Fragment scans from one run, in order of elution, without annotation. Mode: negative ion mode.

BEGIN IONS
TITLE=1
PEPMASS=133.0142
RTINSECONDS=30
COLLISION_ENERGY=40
61.008 936
62.019 999
END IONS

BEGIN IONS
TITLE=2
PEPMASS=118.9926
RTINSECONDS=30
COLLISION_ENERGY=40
60.975 100
65.998 96
66.010 505
76.970 999
91.030 128
92.013 128
93.020 114
94.981 257
101.007 175
118.993 713
END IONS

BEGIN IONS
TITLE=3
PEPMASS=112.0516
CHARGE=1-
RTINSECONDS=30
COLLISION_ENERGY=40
52.858 865
57.600 999
58.946 952
62.113 855
END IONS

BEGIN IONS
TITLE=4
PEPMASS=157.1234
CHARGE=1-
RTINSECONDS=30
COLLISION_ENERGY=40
157.089 9
157.123 999
157.150 7
157.177 6
END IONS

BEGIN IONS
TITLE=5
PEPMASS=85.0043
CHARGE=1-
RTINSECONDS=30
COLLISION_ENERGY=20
63.821 969
77.947 999
END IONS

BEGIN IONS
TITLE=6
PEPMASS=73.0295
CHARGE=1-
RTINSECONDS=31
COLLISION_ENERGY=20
63.847 999
END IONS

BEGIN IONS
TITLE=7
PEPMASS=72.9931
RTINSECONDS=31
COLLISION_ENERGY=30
72.993 108
73.030 999
END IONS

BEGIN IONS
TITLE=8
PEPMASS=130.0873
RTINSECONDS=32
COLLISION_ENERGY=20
75.879 34
130.087 999
END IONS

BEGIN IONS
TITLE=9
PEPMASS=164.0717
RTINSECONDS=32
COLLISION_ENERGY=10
53.915 166
164.071 999
END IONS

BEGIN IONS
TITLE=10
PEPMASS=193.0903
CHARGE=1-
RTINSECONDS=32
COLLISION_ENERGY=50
79.957 803
149.025 74
149.062 103
169.921 60
193.088 999
END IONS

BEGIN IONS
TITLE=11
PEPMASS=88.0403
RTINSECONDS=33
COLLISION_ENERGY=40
52.031 68
55.098 69
55.231 70
63.766 70
88.040 999
END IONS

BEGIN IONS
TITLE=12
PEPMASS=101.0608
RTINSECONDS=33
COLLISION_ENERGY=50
59.014 67
101.061 999
END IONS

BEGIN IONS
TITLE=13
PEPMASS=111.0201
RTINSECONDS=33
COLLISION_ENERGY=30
68.026 149
69.015 125
83.050 121
111.020 999
END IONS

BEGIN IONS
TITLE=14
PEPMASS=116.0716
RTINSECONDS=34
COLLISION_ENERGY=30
99.926 159
116.072 999
END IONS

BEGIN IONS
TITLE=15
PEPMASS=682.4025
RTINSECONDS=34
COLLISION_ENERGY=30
59.014 55
201.071 226
202.079 999
203.087 867
639.387 63
END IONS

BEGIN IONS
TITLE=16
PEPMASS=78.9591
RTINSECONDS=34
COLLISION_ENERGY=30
72.187 258
78.959 999
END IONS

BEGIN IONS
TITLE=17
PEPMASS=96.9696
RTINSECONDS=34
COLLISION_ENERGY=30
64.026 447
78.959 999
83.100 468
96.970 846
END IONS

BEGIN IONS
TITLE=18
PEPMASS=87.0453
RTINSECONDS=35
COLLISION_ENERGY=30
68.625 219
68.784 229
84.326 270
87.045 999
END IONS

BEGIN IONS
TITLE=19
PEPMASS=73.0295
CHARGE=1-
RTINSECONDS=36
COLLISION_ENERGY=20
67.068 999
END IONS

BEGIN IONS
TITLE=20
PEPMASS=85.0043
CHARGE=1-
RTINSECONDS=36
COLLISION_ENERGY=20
55.415 963
64.763 999
END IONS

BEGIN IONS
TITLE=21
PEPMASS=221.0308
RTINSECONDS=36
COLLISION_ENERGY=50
59.014 63
201.071 161
202.079 999
202.103 52
203.087 769
END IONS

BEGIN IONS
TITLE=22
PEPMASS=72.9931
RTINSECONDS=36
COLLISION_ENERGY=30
65.469 124
71.422 124
72.993 999
END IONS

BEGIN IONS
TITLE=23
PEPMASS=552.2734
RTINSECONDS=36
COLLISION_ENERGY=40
59.014 262
78.959 230
201.072 108
202.079 527
203.087 448
224.070 66
253.217 999
283.243 111
327.232 180
478.293 542
END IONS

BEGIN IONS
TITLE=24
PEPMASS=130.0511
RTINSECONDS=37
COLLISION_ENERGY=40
61.989 999
69.938 496
END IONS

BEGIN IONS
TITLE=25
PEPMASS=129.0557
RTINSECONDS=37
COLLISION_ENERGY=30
52.950 207
129.056 999
END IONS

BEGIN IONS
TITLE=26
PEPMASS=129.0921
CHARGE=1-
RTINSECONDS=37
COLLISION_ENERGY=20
61.988 999
77.070 336
82.423 413
118.330 424
END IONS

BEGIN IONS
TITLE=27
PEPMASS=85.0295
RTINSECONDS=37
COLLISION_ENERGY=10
57.993 290
85.030 999
END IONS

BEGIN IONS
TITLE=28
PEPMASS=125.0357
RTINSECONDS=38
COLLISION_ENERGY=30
59.014 710
125.036 999
END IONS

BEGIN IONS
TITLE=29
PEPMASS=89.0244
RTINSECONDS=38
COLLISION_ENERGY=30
57.975 43
89.025 999
END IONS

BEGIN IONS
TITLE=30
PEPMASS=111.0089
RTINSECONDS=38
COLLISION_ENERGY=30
68.025 999
78.236 701
85.532 781
102.272 744
END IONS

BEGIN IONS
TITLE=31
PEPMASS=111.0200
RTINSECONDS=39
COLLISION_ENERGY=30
53.472 106
60.582 101
84.582 117
106.603 102
111.020 999
END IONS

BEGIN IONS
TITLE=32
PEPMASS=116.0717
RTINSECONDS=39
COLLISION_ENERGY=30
99.926 226
116.072 999
END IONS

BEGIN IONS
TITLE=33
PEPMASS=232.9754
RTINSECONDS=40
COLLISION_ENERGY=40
59.014 999
188.986 79
201.071 164
202.079 596
203.087 452
214.915 57
232.975 35
END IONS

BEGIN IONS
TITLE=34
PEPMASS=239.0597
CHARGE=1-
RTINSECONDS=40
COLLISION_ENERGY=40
59.014 40
74.991 81
91.022 85
116.929 35
149.010 44
194.906 38
201.072 96
202.079 444
203.087 328
223.028 999
END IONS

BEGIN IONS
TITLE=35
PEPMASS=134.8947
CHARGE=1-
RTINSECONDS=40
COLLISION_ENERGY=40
66.010 131
81.024 9
92.026 23
93.021 82
93.915 9
99.926 43
108.032 84
134.895 999
END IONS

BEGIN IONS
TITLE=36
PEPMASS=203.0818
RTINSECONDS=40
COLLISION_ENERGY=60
59.014 999
81.969 137
101.912 114
201.071 687
END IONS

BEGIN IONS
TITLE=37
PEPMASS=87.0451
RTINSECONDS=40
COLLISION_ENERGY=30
60.314 216
87.045 999
END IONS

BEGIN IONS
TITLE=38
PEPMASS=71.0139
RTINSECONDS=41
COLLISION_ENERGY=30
71.014 999
END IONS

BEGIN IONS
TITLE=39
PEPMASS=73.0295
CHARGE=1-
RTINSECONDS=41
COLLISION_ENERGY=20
65.989 870
69.899 999
END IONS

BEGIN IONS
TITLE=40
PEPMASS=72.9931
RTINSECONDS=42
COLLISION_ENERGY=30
53.851 162
72.993 999
END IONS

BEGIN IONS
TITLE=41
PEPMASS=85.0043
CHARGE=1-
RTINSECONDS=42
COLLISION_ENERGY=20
60.578 972
66.535 910
70.561 999
END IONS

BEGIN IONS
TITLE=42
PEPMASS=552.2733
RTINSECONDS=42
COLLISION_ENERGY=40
59.014 201
78.959 188
201.071 213
202.079 999
203.087 863
224.070 70
253.217 867
283.244 68
327.234 227
478.293 516
END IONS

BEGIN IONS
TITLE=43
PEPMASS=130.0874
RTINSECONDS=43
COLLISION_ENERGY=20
61.989 149
130.087 999
END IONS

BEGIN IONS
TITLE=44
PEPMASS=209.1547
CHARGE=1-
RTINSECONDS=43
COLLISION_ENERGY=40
61.988 77
121.030 125
164.931 36
166.911 50
184.921 64
201.071 207
202.079 999
202.979 30
203.087 837
209.154 436
END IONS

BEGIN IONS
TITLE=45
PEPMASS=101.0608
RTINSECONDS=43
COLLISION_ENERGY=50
59.014 91
101.061 999
END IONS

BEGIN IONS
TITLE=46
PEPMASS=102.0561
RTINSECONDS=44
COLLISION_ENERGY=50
61.988 999
84.197 245
102.056 299
END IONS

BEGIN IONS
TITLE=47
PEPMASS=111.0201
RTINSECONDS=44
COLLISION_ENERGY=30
111.000 122
111.010 228
111.020 999
111.031 334
END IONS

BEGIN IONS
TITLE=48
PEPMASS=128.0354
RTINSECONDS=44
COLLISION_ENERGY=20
58.298 37
69.690 41
108.752 43
128.035 999
END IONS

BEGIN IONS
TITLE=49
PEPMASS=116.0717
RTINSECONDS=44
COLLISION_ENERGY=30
99.926 274
116.072 999
END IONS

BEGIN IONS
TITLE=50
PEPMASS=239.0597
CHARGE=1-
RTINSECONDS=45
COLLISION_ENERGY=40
59.014 38
61.988 37
74.991 89
91.022 90
116.929 50
149.009 35
201.072 77
202.079 399
203.087 297
223.028 999
END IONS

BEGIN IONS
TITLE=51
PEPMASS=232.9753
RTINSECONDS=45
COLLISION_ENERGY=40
59.014 999
188.986 65
201.072 185
202.079 744
203.087 665
214.914 82
232.977 31
END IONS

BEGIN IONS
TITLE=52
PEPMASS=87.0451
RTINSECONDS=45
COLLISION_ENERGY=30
51.572 237
87.045 999
END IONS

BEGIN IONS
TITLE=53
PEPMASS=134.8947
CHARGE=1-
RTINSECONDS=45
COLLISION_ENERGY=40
66.010 148
92.025 17
93.021 78
99.926 39
108.032 67
134.895 999
END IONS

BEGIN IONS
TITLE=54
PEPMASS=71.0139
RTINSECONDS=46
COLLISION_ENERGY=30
71.014 999
END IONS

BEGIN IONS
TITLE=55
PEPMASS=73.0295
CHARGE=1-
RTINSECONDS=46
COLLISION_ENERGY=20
52.032 852
57.993 999
END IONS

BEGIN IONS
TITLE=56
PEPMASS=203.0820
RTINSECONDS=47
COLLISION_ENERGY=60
59.014 999
163.980 170
201.071 881
END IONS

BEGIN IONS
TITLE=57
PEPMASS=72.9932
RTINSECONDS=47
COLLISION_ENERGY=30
54.101 156
64.229 177
72.993 999
END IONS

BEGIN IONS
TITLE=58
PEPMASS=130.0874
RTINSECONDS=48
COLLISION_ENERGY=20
61.989 160
130.087 999
END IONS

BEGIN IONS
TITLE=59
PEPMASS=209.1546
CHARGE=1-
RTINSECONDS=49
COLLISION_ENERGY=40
61.988 80
62.964 41
121.030 119
164.932 36
184.920 56
201.073 217
202.079 999
203.087 731
209.155 534
END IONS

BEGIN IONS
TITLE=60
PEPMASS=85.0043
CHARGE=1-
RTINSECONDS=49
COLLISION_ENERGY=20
54.960 999
END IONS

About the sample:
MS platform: Thermo Orbitrap Exploris 120
Preparation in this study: Cells extracted with cold 80% methanol, sonicated, dried and reconstituted. HILIC (Z-HILIC) LC with Orbitrap Exploris 120, negative ESI, full scan m/z 70-1050 at 120000 resolution, data-dependent MS2.
Run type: pooled QC
Run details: material: Tumor cells; chromatography: HILIC; Atlantis Premier BEH Z-HILIC Column (2.1 × 100 mm, 1.7 μm)
Study: Metabolic Flux Analysis of Glycolysis and the Pentose Phosphate Pathway Using U-¹³C-Glucose Stable Isotope Tracing in Wild-type and sgTIGAR HT-29 Cl.16E Cells
Repository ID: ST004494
